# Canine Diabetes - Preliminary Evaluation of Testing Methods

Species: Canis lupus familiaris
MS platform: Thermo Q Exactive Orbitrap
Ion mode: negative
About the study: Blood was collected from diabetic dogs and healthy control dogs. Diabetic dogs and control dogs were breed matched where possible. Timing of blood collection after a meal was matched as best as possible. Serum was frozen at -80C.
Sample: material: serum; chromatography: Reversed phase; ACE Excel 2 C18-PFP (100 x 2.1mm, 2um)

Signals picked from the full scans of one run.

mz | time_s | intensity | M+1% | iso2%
88.9008 | 315 | 1.3e5 | - | -
89.0768 | 315 | 1.1e5 | - | -
128.9805 | 316 | 1.0e5 | - | -
89.0752 | 318 | 1.5e5 | - | -
88.8989 | 318 | 1.4e5 | - | -
134.9938 | 319 | 3.1e5 | - | -
235.0821 | 320 | 5.2e5 | - | -
117.9863 | 321 | 2.2e5 | - | -
92.0066 | 321 | 1.6e5 | - | -
88.8992 | 321 | 1.1e5 | - | -
284.9175 | 322 | 8.3e4 | - | -
100.9879 | 322 | 1.6e5 | - | -
88.9654 | 322 | 2.4e5 | - | -
216.9299 | 325 | 1.6e5 | - | -
72.9925 | 326 | 2.7e5 | - | -
88.9011 | 327 | 1.0e5 | - | -
89.0750 | 327 | 1.8e5 | - | -
88.8990 | 328 | 1.3e5 | - | -
89.0769 | 328 | 9.9e4 | - | -
88.9653 | 331 | 2.5e5 | - | -
92.0066 | 331 | 1.7e5 | - | -
89.0750 | 332 | 1.9e5 | - | -
88.8991 | 332 | 1.5e5 | - | -
89.0767 | 333 | 1.3e5 | - | -
88.9653 | 333 | 2.3e5 | - | -
84.9903 | 333 | 1.8e5 | - | -
89.0753 | 335 | 1.3e5 | - | -
88.9004 | 338 | 9.3e4 | - | -
89.0748 | 339 | 1.4e5 | - | -
266.0894 | 339 | 1.1e5 | - | -
303.0698 | 339 | 7.4e4 | - | -
304.0630 | 340 | 1.9e5 | 14 | -
356.0847 | 340 | 2.2e5 | 15 | -
100.9879 | 340 | 1.5e5 | - | -
402.0900 | 340 | 8.6e4 | 25 | -
134.0472 | 341 | 3.4e5 | 7 | -
88.9651 | 341 | 2.1e5 | - | -
89.0751 | 342 | 1.5e5 | - | -
89.0766 | 342 | 1.1e5 | - | -
88.9008 | 342 | 8.8e4 | - | -
88.8994 | 344 | 1.1e5 | - | -
100.9879 | 344 | 1.3e5 | - | -
88.9655 | 345 | 2.2e5 | - | -
185.0431 | 346 | 1.1e5 | - | -
89.0747 | 348 | 8.4e4 | - | -
88.8992 | 349 | 9.8e4 | - | -
89.0110 | 349 | 1.5e5 | - | -
288.0522 | 351 | 8.6e4 | - | -
245.1141 | 352 | 9.7e4 | 8 | -
88.9007 | 353 | 8.3e4 | - | -
264.0545 | 353 | 3.1e5 | - | -
89.0752 | 353 | 1.0e5 | - | -
100.9879 | 355 | 9.8e4 | - | -
264.9998 | 355 | 7.9e4 | - | -
154.0263 | 357 | 1.3e5 | - | -
100.9879 | 357 | 9.6e4 | - | -
92.0066 | 357 | 1.7e5 | - | -
155.0185 | 357 | 1.3e5 | - | -
229.0328 | 357 | 1.3e5 | - | -
175.0142 | 357 | 8.1e4 | - | -
247.0130 | 358 | 1.5e5 | 6 | -
185.0430 | 358 | 3.4e5 | 9 | -
316.0784 | 359 | 8.8e4 | 12 | -
160.8420 | 359 | 3.5e5 | - | -
115.0401 | 359 | 8.7e4 | - | -
162.8391 | 359 | 3.4e5 | - | -
164.8360 | 359 | 1.0e5 | - | -
92.0250 | 360 | 1.2e5 | - | -
146.9611 | 361 | 3.0e5 | - | -
89.0750 | 362 | 1.1e5 | - | -
88.8992 | 362 | 9.5e4 | - | -
92.0250 | 363 | 1.5e5 | - | -
92.0250 | 364 | 1.5e5 | - | -
246.0729 | 365 | 2.6e5 | 10 | -
100.9879 | 365 | 9.2e4 | - | -
282.0495 | 365 | 1.2e5 | - | -
158.0094 | 365 | 9.9e4 | - | -
336.0665 | 366 | 1.6e5 | 12 | -
148.0252 | 366 | 1.6e5 | - | -
146.0096 | 366 | 1.2e5 | - | -
99.0197 | 366 | 1.1e5 | - | -
155.0099 | 366 | 8.8e4 | - | -
84.0087 | 366 | 3.7e5 | - | -
149.0090 | 366 | 7.8e4 | - | -
535.1541 | 366 | 6.4e5 | 29 | 8
313.0789 | 366 | 4.2e5 | 13 | -
269.0893 | 366 | 2.5e5 | 14 | -
557.1359 | 366 | 1.7e5 | 30 | -
325.0320 | 366 | 1.6e5 | 15 | 35
201.0151 | 366 | 8.5e4 | - | -
135.0306 | 367 | 3.8e5 | 7 | -
379.0506 | 367 | 3.6e5 | 12 | -
397.0311 | 367 | 2.7e5 | 15 | -
131.0350 | 367 | 1.7e5 | - | -
89.0102 | 367 | 1.5e5 | - | -
381.0675 | 367 | 1.0e5 | 18 | -
368.0844 | 367 | 1.0e5 | 9 | -
625.1544 | 367 | 7.9e4 | 35 | -
92.0066 | 367 | 1.8e5 | - | -
403.0482 | 367 | 1.1e5 | 14 | -
365.0506 | 367 | 8.4e4 | 11 | -
92.0066 | 367 | 1.8e5 | - | -
89.0749 | 368 | 1.1e5 | - | -
88.8991 | 368 | 1.0e5 | - | -
88.9009 | 368 | 8.0e4 | - | -
160.0253 | 369 | 8.0e4 | - | -
92.0250 | 369 | 1.7e5 | - | -
112.0040 | 370 | 2.1e5 | - | -
92.0250 | 371 | 1.8e5 | - | -
103.0147 | 371 | 1.6e5 | - | -
89.0111 | 372 | 1.0e5 | - | -
92.0250 | 372 | 1.7e5 | - | -
181.0367 | 372 | 1.3e5 | - | -
159.0662 | 373 | 3.2e5 | 8 | -
169.0982 | 373 | 2.0e5 | 9 | -
142.0873 | 373 | 1.3e5 | - | -
372.0795 | 374 | 6.3e5 | 17 | 3
328.0898 | 374 | 5.6e5 | 13 | -
318.0607 | 374 | 2.7e5 | 11 | 31
132.9950 | 374 | 1.8e5 | - | -
88.9655 | 374 | 1.3e5 | - | -
338.0194 | 374 | 1.1e5 | - | -
130.0146 | 374 | 6.2e5 | 5 | -
103.0034 | 374 | 3.8e5 | - | -
114.0196 | 374 | 3.0e5 | - | -
350.0717 | 374 | 2.6e5 | 18 | -
157.0254 | 374 | 1.5e5 | - | -
99.0197 | 374 | 1.4e5 | - | -
102.0195 | 374 | 1.4e5 | - | -
139.0149 | 374 | 1.3e5 | - | -
142.0146 | 374 | 1.1e5 | - | -
226.0722 | 374 | 1.1e5 | - | -
115.0149 | 374 | 8.2e4 | - | -
188.9863 | 375 | 2.6e5 | - | -
210.9723 | 375 | 1.0e5 | - | -
115.9989 | 375 | 9.1e4 | - | -
413.1026 | 375 | 7.5e4 | 25 | -
170.0918 | 375 | 3.1e5 | - | -
138.0309 | 375 | 2.1e5 | - | -
180.0666 | 375 | 2.0e5 | 10 | -
300.0468 | 375 | 1.9e5 | - | -
148.9545 | 375 | 1.7e5 | - | -
316.0671 | 375 | 1.7e5 | 14 | -
310.0020 | 375 | 1.5e5 | - | -
117.0193 | 375 | 9.4e4 | - | -
429.0751 | 375 | 7.9e4 | - | -
362.0169 | 375 | 1.2e5 | - | -
289.9444 | 375 | 9.7e4 | - | -
97.0040 | 375 | 2.9e5 | - | -
92.0067 | 375 | 1.8e5 | - | -
169.0255 | 376 | 1.3e5 | - | -
92.0250 | 376 | 1.9e5 | - | -
132.0303 | 376 | 1.6e5 | - | -
286.9842 | 376 | 9.4e4 | - | -
118.0146 | 376 | 2.1e5 | - | -
89.0751 | 376 | 8.4e4 | - | -
187.0360 | 376 | 1.1e5 | - | -
217.9890 | 377 | 9.1e4 | - | -
86.0243 | 377 | 7.6e4 | - | -
88.9653 | 378 | 1.2e5 | - | -
246.0981 | 378 | 1.2e5 | 15 | -
141.0194 | 378 | 8.0e4 | - | -
203.0019 | 378 | 4.5e5 | 8 | 6
92.0250 | 379 | 1.9e5 | - | -
305.0544 | 379 | 1.2e5 | 15 | 33
315.0832 | 379 | 1.4e5 | 17 | -
290.0549 | 382 | 5.7e5 | 13 | 31
254.0782 | 382 | 4.3e5 | 10 | -
368.0708 | 382 | 3.9e5 | 15 | -
390.0789 | 382 | 3.5e5 | 14 | -
346.0890 | 382 | 2.7e5 | - | -
92.0250 | 382 | 2.2e5 | - | -
412.0607 | 382 | 1.6e5 | 20 | -
159.0774 | 383 | 1.6e5 | 5 | -
116.0717 | 383 | 1.5e5 | - | -
307.9903 | 383 | 1.7e5 | 13 | 12
92.0250 | 383 | 2.0e5 | - | -
278.0644 | 384 | 2.0e5 | 13 | -
75.0082 | 384 | 2.0e5 | - | -
220.0648 | 385 | 1.8e5 | 17 | -
294.0655 | 388 | 1.0e5 | - | -
204.9807 | 388 | 1.2e5 | - | -
88.9664 | 389 | 9.0e4 | - | -
246.0730 | 389 | 6.3e5 | 9 | -
282.0498 | 389 | 4.7e5 | 8 | 30
336.0686 | 389 | 1.3e5 | 11 | -
347.0844 | 389 | 9.3e4 | - | -
360.0659 | 389 | 1.6e5 | 11 | -
171.0412 | 389 | 1.2e5 | - | -
209.0931 | 390 | 1.1e5 | 14 | -
156.0667 | 390 | 9.5e4 | - | -
275.0651 | 390 | 5.0e5 | 12 | -
337.0354 | 390 | 1.6e5 | 16 | -
236.0563 | 390 | 1.3e5 | - | -
144.0454 | 390 | 1.1e5 | - | -
146.0612 | 390 | 8.3e4 | - | -
343.0524 | 390 | 7.7e4 | 18 | -
173.0455 | 390 | 3.2e5 | 8 | -
92.0067 | 390 | 1.7e5 | - | -
129.0307 | 390 | 1.1e5 | - | -
126.0197 | 391 | 8.8e4 | - | -
96.0088 | 391 | 1.1e5 | - | -
92.0250 | 392 | 2.2e5 | - | -
161.0819 | 394 | 7.7e4 | - | -
283.0683 | 394 | 7.5e4 | - | -
92.0066 | 394 | 1.7e5 | - | -
88.9655 | 395 | 9.3e4 | - | -
293.0545 | 395 | 8.6e4 | - | -
303.0831 | 396 | 9.9e4 | - | -
301.0565 | 397 | 1.5e5 | - | -
92.0250 | 397 | 2.2e5 | - | -
92.0066 | 397 | 1.9e5 | - | -
188.0928 | 397 | 1.8e5 | 9 | -
144.0302 | 397 | 1.1e5 | - | -
254.0799 | 398 | 2.4e5 | 11 | 30
330.0806 | 398 | 1.0e5 | - | -
348.0610 | 398 | 1.0e5 | - | -
276.0618 | 398 | 9.1e4 | - | -
308.0986 | 398 | 4.1e5 | 14 | -
286.0908 | 398 | 4.0e5 | 13 | -
142.0873 | 398 | 3.7e5 | 8 | -
169.0982 | 398 | 5.0e5 | 9 | -
84.0087 | 398 | 4.5e5 | - | -
153.0305 | 398 | 1.1e5 | - | -
188.0564 | 399 | 9.9e4 | - | -
219.0774 | 400 | 2.2e5 | 12 | -
92.0250 | 400 | 2.1e5 | - | -
281.0889 | 401 | 7.7e4 | - | -
250.9688 | 401 | 3.1e5 | 10 | 8
327.0946 | 404 | 2.3e5 | 15 | -
317.0655 | 404 | 8.6e4 | - | -
248.9896 | 404 | 3.5e5 | 10 | 7
225.0880 | 404 | 3.4e5 | 14 | -
130.0874 | 404 | 2.4e5 | 9 | -
98.0245 | 405 | 2.2e5 | - | -
92.0250 | 405 | 2.0e5 | - | -
143.0714 | 405 | 2.0e5 | - | -
99.0197 | 405 | 1.6e5 | - | -
212.0541 | 405 | 8.4e4 | - | -
265.0829 | 407 | 1.9e5 | 12 | -
234.9740 | 408 | 2.3e5 | 11 | 11
246.9916 | 408 | 1.2e5 | - | -
329.9724 | 408 | 1.0e5 | - | -
137.0357 | 408 | 1.5e5 | - | -
123.0201 | 408 | 1.3e5 | - | -
108.0202 | 408 | 1.1e5 | - | -
217.9889 | 408 | 7.6e4 | - | -
235.0724 | 409 | 2.4e5 | 14 | -
187.1087 | 409 | 9.6e4 | - | -
143.0462 | 409 | 7.8e4 | - | -
284.0886 | 409 | 2.2e5 | 12 | -
330.0943 | 409 | 1.6e5 | 14 | -
286.9843 | 409 | 9.7e4 | - | -
92.0250 | 409 | 1.9e5 | - | -
250.9689 | 409 | 3.6e5 | 8 | 10
199.0070 | 410 | 1.4e5 | - | -
229.1556 | 410 | 1.6e5 | 11 | -
157.0506 | 410 | 2.6e5 | - | -
92.0066 | 410 | 1.8e5 | - | -
245.1141 | 410 | 1.5e5 | - | -
290.0341 | 410 | 2.0e5 | 11 | -
227.9973 | 411 | 1.0e5 | - | -
92.0066 | 412 | 1.9e5 | - | -
259.0134 | 412 | 1.1e5 | - | -
288.0183 | 412 | 3.7e5 | 12 | 4
197.0431 | 412 | 3.1e5 | - | -
131.0714 | 412 | 2.4e5 | - | -
230.9967 | 412 | 1.3e5 | - | -
238.9689 | 412 | 1.3e5 | - | -
219.0775 | 413 | 2.1e5 | 14 | -
470.1514 | 413 | 7.6e4 | - | -
233.0123 | 413 | 2.2e5 | 6 | -
92.0066 | 413 | 1.8e5 | - | -
309.1567 | 414 | 8.3e4 | - | -
345.1188 | 414 | 7.8e4 | 24 | -
193.0539 | 415 | 8.5e4 | - | -
127.0402 | 415 | 1.4e5 | - | -
92.0066 | 416 | 1.7e5 | - | -
218.0492 | 416 | 1.0e5 | 25 | -
174.0560 | 417 | 5.2e5 | - | -
176.0387 | 417 | 1.5e5 | 20 | -
242.0428 | 417 | 9.6e4 | - | -
181.0507 | 417 | 4.8e5 | - | -
104.9537 | 417 | 1.4e5 | - | -
95.0247 | 418 | 7.7e4 | - | -
92.0067 | 418 | 1.7e5 | - | -
297.1068 | 418 | 9.0e4 | - | -
309.1091 | 418 | 1.1e5 | 23 | -
178.9773 | 419 | 1.0e5 | - | -
238.0179 | 419 | 8.9e4 | - | -
92.0066 | 419 | 1.8e5 | - | -
277.0827 | 419 | 9.2e4 | 20 | -
226.0697 | 420 | 1.0e5 | - | -
279.0984 | 420 | 1.1e5 | 14 | -
92.0066 | 421 | 1.7e5 | - | -
131.0714 | 422 | 1.1e5 | - | -
189.9900 | 422 | 2.4e5 | - | -
310.1157 | 422 | 2.2e5 | 13 | -
190.9822 | 422 | 1.5e5 | - | -
92.0066 | 422 | 1.8e5 | - | -
164.9569 | 422 | 1.0e5 | - | -
167.0325 | 423 | 2.1e5 | - | -
229.0028 | 423 | 1.1e5 | - | -
213.0381 | 423 | 1.1e5 | - | -
92.0066 | 424 | 1.7e5 | - | -
141.0306 | 424 | 2.9e5 | - | -
276.0488 | 425 | 4.5e5 | 13 | -
96.9693 | 425 | 4.2e5 | - | -
125.0357 | 425 | 2.2e5 | - | -
122.0361 | 425 | 2.1e5 | - | -
92.0250 | 425 | 1.9e5 | - | -
111.0200 | 425 | 1.8e5 | - | -
92.0066 | 425 | 1.8e5 | - | -
107.0250 | 425 | 1.5e5 | - | -
266.0201 | 425 | 1.2e5 | 9 | 31
244.0379 | 425 | 1.0e5 | 17 | 44
230.0431 | 425 | 8.6e4 | - | -
155.0462 | 425 | 8.3e4 | - | -
74.0239 | 425 | 7.6e4 | - | -
338.0196 | 425 | 7.7e4 | - | -
275.0886 | 425 | 2.4e5 | 11 | -
226.0697 | 426 | 1.6e5 | - | -
116.0717 | 426 | 9.6e4 | - | -
227.1037 | 426 | 2.2e5 | 11 | -
92.0250 | 426 | 1.8e5 | - | -
233.0123 | 427 | 1.3e5 | - | -
162.0231 | 427 | 1.1e5 | 12 | -
259.0756 | 427 | 1.0e5 | 25 | -
102.9566 | 427 | 3.6e5 | - | -
92.0067 | 427 | 1.7e5 | - | -
232.9761 | 428 | 1.0e5 | - | -
130.0874 | 428 | 7.4e4 | - | -
284.0347 | 428 | 5.5e5 | 11 | 4
176.0750 | 428 | 3.4e5 | 11 | 5
245.1142 | 428 | 2.5e5 | 9 | -
248.9604 | 428 | 1.1e5 | - | -
165.0227 | 428 | 4.2e5 | - | -
127.0150 | 429 | 1.3e5 | - | -
218.9968 | 429 | 1.0e5 | - | -
259.1298 | 430 | 1.9e5 | 13 | -
253.1193 | 431 | 5.2e5 | 12 | -
302.0679 | 431 | 2.0e5 | 14 | -
92.0067 | 431 | 1.9e5 | - | -
279.1019 | 431 | 3.3e5 | 15 | -
233.0124 | 432 | 2.8e5 | 10 | 5
229.1557 | 432 | 2.6e5 | 11 | -
259.9692 | 432 | 1.5e5 | - | -
245.1141 | 433 | 9.4e4 | - | -
232.9147 | 433 | 7.5e4 | - | -
92.0066 | 433 | 1.9e5 | - | -
219.0873 | 434 | 3.1e5 | 9 | -
346.9754 | 434 | 2.5e5 | 14 | -
352.9924 | 434 | 2.0e5 | 16 | -
457.0246 | 434 | 1.7e5 | 18 | -
157.0506 | 434 | 1.4e5 | - | -
313.0566 | 434 | 5.9e5 | 16 | 3
274.9763 | 434 | 2.5e5 | 8 | 34
137.0600 | 434 | 2.2e5 | - | -
328.9947 | 434 | 2.0e5 | 15 | -
141.0558 | 434 | 1.6e5 | - | -
301.9954 | 434 | 8.3e4 | - | -
110.0359 | 434 | 8.0e4 | - | -
261.0074 | 435 | 2.5e5 | 12 | 9
248.0960 | 436 | 1.5e5 | 13 | -
144.0666 | 436 | 8.0e4 | - | -
123.9021 | 436 | 2.3e5 | - | -
125.8999 | 436 | 1.5e5 | - | -
232.9761 | 436 | 7.9e4 | - | -
92.0250 | 436 | 1.6e5 | - | -
180.8997 | 436 | 8.0e4 | - | -
136.8629 | 436 | 4.1e5 | - | -
190.0544 | 436 | 4.0e5 | 15 | 6
230.9967 | 437 | 1.5e5 | 12 | -
171.0123 | 437 | 1.2e5 | - | -
310.9313 | 437 | 8.4e4 | - | -
92.0250 | 438 | 1.6e5 | - | -
79.9565 | 438 | 1.4e5 | - | -
178.9489 | 438 | 8.9e4 | - | -
130.0873 | 438 | 8.0e4 | - | -
187.0609 | 439 | 1.5e5 | - | -
143.0712 | 439 | 1.2e5 | - | -
114.9362 | 439 | 8.4e4 | - | -
99.0449 | 439 | 1.5e5 | - | -
143.0350 | 439 | 9.6e4 | - | -
327.0293 | 440 | 7.5e4 | - | -
302.0337 | 440 | 7.6e4 | - | -
490.1203 | 440 | 7.5e4 | - | -
128.0354 | 440 | 7.6e4 | - | -
238.0180 | 440 | 2.5e5 | - | -
433.1286 | 440 | 1.4e5 | - | -
281.1118 | 440 | 1.3e5 | - | -
124.0516 | 441 | 9.1e4 | - | -
308.9663 | 441 | 2.4e5 | - | -
241.9823 | 441 | 2.1e5 | - | -
172.7575 | 441 | 1.2e5 | - | -
292.9207 | 441 | 1.3e5 | - | -
564.9518 | 441 | 8.6e4 | - | -
252.9479 | 441 | 6.0e5 | 9 | 9
158.8465 | 441 | 2.5e5 | - | -
430.9429 | 441 | 2.5e5 | - | -
